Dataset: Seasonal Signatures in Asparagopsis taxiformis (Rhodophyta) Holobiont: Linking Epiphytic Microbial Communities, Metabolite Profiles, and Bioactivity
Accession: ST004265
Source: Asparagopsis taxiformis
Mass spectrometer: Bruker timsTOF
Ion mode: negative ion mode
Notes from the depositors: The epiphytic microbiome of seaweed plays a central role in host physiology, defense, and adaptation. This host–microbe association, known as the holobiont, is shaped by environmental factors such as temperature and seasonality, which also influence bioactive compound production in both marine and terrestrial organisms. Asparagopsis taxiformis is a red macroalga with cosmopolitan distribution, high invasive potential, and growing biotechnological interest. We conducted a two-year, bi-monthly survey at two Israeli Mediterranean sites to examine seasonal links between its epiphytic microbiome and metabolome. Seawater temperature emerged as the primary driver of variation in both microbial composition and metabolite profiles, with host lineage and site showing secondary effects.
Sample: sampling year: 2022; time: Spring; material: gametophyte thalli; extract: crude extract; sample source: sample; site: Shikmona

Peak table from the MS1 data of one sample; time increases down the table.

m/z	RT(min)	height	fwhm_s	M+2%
118.9270	0.33	1.1e3	7	-
102.0562	0.46	5.3e3	11	-
230.8942	0.46	4.8e3	9	-
288.8547	0.49	5.4e3	7	-
586.9021	0.49	5.1e3	9	-
146.9065	0.49	5.1e3	11	-
538.9582	0.49	5.0e3	7	-
154.0178	0.49	4.4e3	9	-
423.0343	0.49	4.1e3	7	-
142.9984	0.49	3.9e3	15	-
582.9062	0.49	3.8e3	7	-
116.0718	0.49	3.7e3	13	-
421.0355	0.49	3.5e3	7	-
215.0233	0.49	3.5e3	7	-
372.9907	0.52	5.1e3	7	-
298.8355	0.52	4.9e3	6	-
284.9753	0.52	4.8e3	11	-
693.1692	0.52	4.7e3	6	-
182.9380	0.52	4.7e3	9	-
581.0924	0.52	4.7e3	7	-
302.7882	0.52	4.5e3	7	-
520.9946	0.52	4.5e3	9	-
365.0321	0.52	4.2e3	11	-
374.9904	0.52	3.8e3	14	-
308.8130	0.52	3.8e3	7	-
348.7775	0.52	3.7e3	7	-
304.7857	0.52	3.4e3	7	-
116.9285	0.55	5.4e3	9	-
412.9487	0.55	5.0e3	7	-
258.9847	0.55	5.0e3	11	-
240.8359	0.55	4.7e3	7	-
458.8973	0.55	4.5e3	7	-
422.7771	0.55	4.4e3	7	-
402.9859	0.55	4.3e3	7	-
518.9952	0.55	4.2e3	9	-
559.0990	0.55	4.1e3	7	-
401.7844	0.58	5.0e3	11	-
399.7864	0.58	4.5e3	7	-
358.8707	0.58	4.3e3	9	-
400.8223	0.58	3.4e3	9	-
247.9793	0.58	3.3e3	9	-
302.0283	0.61	5.4e3	7	-
493.0749	0.61	4.4e3	8	-
115.0252	0.61	3.0e3	9	-
117.0046	0.61	2.6e3	9	-
485.0504	0.61	2.5e3	7	-
331.0203	0.61	2.2e3	7	-
444.7733	0.61	2.0e3	10	-
154.8906	0.65	5.1e3	23	-
303.0249	0.65	4.5e3	7	-
236.9926	0.65	3.7e3	10	-
220.9963	0.65	3.3e3	17	-
449.7701	0.65	2.0e3	7	-
445.7746	0.65	1.9e3	10	-
447.7725	0.68	3.7e3	12	-
132.9825	0.68	2.4e3	23	-
342.6756	0.70	2.5e3	8	-
344.6746	0.70	2.0e3	8	-
299.8758	0.70	1.4e3	10	-
334.8157	0.73	2.3e3	16	-
394.6576	0.73	2.1e3	11	-
111.9303	0.75	4.7e3	17	-
142.9488	0.75	3.0e3	18	-
388.6637	0.78	2.7e3	15	-
292.7736	0.78	1.7e3	14	-
140.9517	0.80	3.6e3	20	-
194.9426	0.80	1.5e3	17	-
254.8175	0.82	3.1e3	31	-
271.8443	0.85	4.8e3	34	-
309.8235	0.85	3.5e3	17	-
258.8430	0.85	1.7e3	18	-
444.6423	0.87	1.4e3	5	-
439.6474	0.93	3.5e3	38	-
435.6523	0.96	2.7e3	57	-
228.8135	1.17	1.1e3	8	-
338.7404	1.33	1.6e3	62	-
121.0295	1.38	1.7e3	18	-
170.8448	1.40	1.1e3	10	-
162.9119	1.45	5.3e3	36	-
224.8360	1.48	1.7e3	75	-
122.9409	1.57	1.7e3	30	-
449.6498	1.59	1.6e3	44	-
121.0295	1.59	1.5e3	8	-
376.7243	1.83	1.2e3	8	-
204.8651	1.89	1.3e3	7	-
311.7455	1.89	1.2e3	13	-
426.6938	1.93	3.0e3	55	-
255.2334	1.93	1.3e3	21	-
404.7248	2.00	3.9e3	66	-
204.8649	2.17	1.7e3	28	-
224.8360	2.23	1.9e3	33	-
166.8977	2.26	2.6e3	59	-
227.8307	2.39	3.6e3	115	-
312.8231	2.39	3.0e3	25	-
230.8114	2.55	2.6e3	24	-
156.9434	2.55	1.2e3	9	-
228.8135	2.59	2.7e3	24	-
244.9319	2.59	1.3e3	19	-
178.8442	2.71	1.4e3	9	-
128.8934	2.74	1.3e3	10	-
